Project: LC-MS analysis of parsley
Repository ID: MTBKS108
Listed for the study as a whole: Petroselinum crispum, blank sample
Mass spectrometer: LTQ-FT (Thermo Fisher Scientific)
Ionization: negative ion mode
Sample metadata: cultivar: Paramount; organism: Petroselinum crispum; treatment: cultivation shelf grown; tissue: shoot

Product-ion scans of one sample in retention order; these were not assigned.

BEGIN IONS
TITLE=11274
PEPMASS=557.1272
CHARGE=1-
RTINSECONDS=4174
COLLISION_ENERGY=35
539.3637 7
513.2616 100
END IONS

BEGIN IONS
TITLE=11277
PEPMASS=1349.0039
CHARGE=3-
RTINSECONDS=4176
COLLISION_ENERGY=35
1349.9901 100
END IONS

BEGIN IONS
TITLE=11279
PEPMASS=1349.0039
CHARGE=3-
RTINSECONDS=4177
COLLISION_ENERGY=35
1369.6487 100
END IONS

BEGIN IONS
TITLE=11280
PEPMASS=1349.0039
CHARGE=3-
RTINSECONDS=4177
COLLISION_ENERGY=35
623.4254 100
END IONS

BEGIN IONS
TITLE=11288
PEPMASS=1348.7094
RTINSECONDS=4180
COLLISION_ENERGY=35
398.6644 100
END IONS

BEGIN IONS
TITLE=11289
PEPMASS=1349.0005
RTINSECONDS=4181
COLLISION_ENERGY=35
1323.4849 100
734.3419 75
END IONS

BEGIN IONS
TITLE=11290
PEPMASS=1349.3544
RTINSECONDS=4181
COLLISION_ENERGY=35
1321.9396 66
1235.5424 100
1147.8076 33
END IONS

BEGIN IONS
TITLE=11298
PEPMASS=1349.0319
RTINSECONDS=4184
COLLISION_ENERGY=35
1174.3779 100
END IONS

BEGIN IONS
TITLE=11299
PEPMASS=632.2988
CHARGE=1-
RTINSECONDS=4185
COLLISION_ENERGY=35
507.5441 3
503.2852 3
272.1677 100
254.0993 27
210.2279 8
END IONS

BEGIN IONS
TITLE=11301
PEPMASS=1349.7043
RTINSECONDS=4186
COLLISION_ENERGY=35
1331.9487 100
1314.0254 45
1095.9706 14
END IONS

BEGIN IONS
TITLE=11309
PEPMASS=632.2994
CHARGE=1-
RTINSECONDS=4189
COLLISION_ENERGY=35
614.1776 4
503.3525 4
359.3311 15
272.1707 100
254.1816 16
END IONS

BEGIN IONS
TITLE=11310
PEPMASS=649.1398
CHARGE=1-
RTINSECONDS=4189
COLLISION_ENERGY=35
631.4636 6
630.6563 13
613.4303 4
605.2922 100
595.2863 12
587.4605 12
573.4711 7
571.6090 4
319.1888 3
END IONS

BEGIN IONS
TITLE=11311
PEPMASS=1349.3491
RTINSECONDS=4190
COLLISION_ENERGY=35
925.7092 100
910.7063 72
END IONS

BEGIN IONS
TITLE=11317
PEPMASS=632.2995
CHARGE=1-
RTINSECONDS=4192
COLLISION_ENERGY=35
503.2878 4
359.3858 21
306.1341 4
272.1001 100
254.0601 28
209.9688 6
178.8929 4
END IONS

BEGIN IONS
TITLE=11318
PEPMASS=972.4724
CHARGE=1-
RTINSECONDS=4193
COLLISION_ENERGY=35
954.6110 25
950.3687 3
928.7503 4
827.1552 4
306.1690 100
304.8970 3
288.0129 14
END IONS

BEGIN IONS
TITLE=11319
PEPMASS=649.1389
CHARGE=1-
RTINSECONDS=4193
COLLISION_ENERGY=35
620.3139 5
613.4893 6
605.3442 100
602.8928 3
595.4992 7
587.5374 12
473.5250 7
389.3442 3
END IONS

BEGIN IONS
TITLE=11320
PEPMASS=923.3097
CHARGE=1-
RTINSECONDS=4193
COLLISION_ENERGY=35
905.1417 16
875.2440 6
781.3094 4
727.2745 100
551.2814 3
END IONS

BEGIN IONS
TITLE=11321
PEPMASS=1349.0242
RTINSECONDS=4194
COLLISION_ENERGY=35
1178.3806 46
638.4611 100
END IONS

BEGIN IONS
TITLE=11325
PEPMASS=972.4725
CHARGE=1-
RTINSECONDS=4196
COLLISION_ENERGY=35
954.5974 34
843.7934 4
662.7553 3
306.0583 100
287.8701 5
END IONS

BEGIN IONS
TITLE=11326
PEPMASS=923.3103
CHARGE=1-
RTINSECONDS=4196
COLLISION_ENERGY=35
905.1027 13
875.2512 7
781.2353 6
727.4095 100
726.7737 10
725.4837 5
551.2191 4
END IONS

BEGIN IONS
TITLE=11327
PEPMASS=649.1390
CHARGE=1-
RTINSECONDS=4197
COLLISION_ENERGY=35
631.4016 11
622.1729 4
613.1854 10
605.2611 100
595.2941 7
587.4393 5
563.2444 8
473.7662 5
472.4933 4
397.3741 3
END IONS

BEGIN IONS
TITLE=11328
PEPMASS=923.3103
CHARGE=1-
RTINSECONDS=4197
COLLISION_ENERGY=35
906.2109 10
876.4118 10
875.5612 5
782.4061 5
741.5697 3
728.2469 100
727.2527 52
726.1511 3
END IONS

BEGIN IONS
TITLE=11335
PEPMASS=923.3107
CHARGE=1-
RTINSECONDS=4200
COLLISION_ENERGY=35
905.2309 8
875.1711 6
781.1932 4
727.2734 100
725.3099 4
551.1845 4
533.2105 3
END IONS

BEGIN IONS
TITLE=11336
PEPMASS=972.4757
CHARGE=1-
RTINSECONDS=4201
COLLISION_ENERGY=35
954.4887 21
673.9169 4
467.1412 3
306.1307 100
272.1919 4
END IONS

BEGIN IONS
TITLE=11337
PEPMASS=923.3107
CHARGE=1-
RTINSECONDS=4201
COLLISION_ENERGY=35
906.0931 18
904.9538 8
876.3671 6
782.0051 4
781.2169 4
728.3753 97
727.2451 100
725.1177 6
551.3420 8
354.4041 3
END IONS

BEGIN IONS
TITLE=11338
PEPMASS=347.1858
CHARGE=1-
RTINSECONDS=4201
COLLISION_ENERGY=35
329.3042 8
303.2359 100
301.2800 3
257.2689 4
END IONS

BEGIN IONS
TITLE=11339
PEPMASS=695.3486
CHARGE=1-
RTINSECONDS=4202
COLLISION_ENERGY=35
677.7209 6
649.1900 100
631.1420 14
548.1883 4
524.8253 3
397.2783 12
END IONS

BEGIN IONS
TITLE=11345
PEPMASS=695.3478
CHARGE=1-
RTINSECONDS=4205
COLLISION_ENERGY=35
651.3602 4
649.3240 100
648.5612 6
631.0200 11
433.3833 4
397.2876 11
387.3243 4
END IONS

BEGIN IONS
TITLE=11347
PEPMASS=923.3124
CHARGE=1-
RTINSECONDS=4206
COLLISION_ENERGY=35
906.1496 12
905.5035 7
877.8989 3
876.4088 6
781.8889 3
728.2777 100
727.3087 61
551.1689 9
END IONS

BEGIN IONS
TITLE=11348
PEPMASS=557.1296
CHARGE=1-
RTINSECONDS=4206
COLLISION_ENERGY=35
539.0730 4
513.1599 100
511.2936 5
471.3481 5
END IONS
